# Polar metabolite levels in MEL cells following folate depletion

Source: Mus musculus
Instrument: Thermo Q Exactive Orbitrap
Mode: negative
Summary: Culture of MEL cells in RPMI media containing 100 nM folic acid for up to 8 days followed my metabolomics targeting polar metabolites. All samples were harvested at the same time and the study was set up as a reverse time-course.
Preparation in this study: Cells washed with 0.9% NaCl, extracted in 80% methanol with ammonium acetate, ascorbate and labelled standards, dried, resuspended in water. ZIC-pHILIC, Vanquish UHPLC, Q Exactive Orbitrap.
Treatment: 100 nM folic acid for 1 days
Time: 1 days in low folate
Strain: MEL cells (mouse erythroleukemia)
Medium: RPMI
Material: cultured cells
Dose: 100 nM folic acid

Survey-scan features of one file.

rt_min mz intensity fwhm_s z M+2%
5.13 308.297 2.4e4 13 - -
5.16 122.968 5.2e5 55 - -
5.16 130.088 3.3e5 7 - -
5.16 135.067 5.6e4 15 - -
5.16 168.082 5.3e4 230 - -
5.16 175.062 3.2e4 22 - -
5.18 164.036 3.5e4 28 - -
5.18 110.036 3.3e4 23 - -
5.18 274.963 3.3e4 28 - -
5.18 155.047 3.0e4 22 - -
5.18 116.983 2.5e4 20 - -
5.18 260.929 2.4e4 10 - -
5.21 232.925 4.1e5 6 - -
5.21 181.051 2.6e5 35 1 -
5.21 310.903 1.5e5 13 - -
5.21 370.870 1.3e5 7 - -
5.21 174.955 7.4e4 26 - -
5.21 120.973 4.1e4 51 - -
5.21 195.906 3.1e4 47 - -
5.21 844.578 2.3e4 12 - -
5.21 313.005 2.2e4 20 - -
5.23 276.932 5.1e4 149 - -
5.23 167.932 5.0e4 25 - -
5.23 235.135 2.5e4 15 - -
5.23 126.056 2.4e4 19 - -
5.23 259.921 2.3e4 19 - -
5.26 129.016 4.3e4 13 - -
5.26 283.982 4.2e4 32 - -
5.26 327.191 2.6e4 9 - -
5.28 226.084 2.9e5 17 1 -
5.30 144.031 5.2e5 22 - -
5.30 84.951 3.9e5 26 - -
5.30 137.941 2.6e5 33 - -
5.30 156.944 9.0e4 166 - -
5.30 94.984 8.5e4 26 - -
5.30 360.889 3.2e4 32 - -
5.30 146.025 3.1e4 9 - -
5.30 309.281 2.6e4 18 - -
5.33 91.040 1.6e5 17 - -
5.33 274.982 1.5e5 33 - -
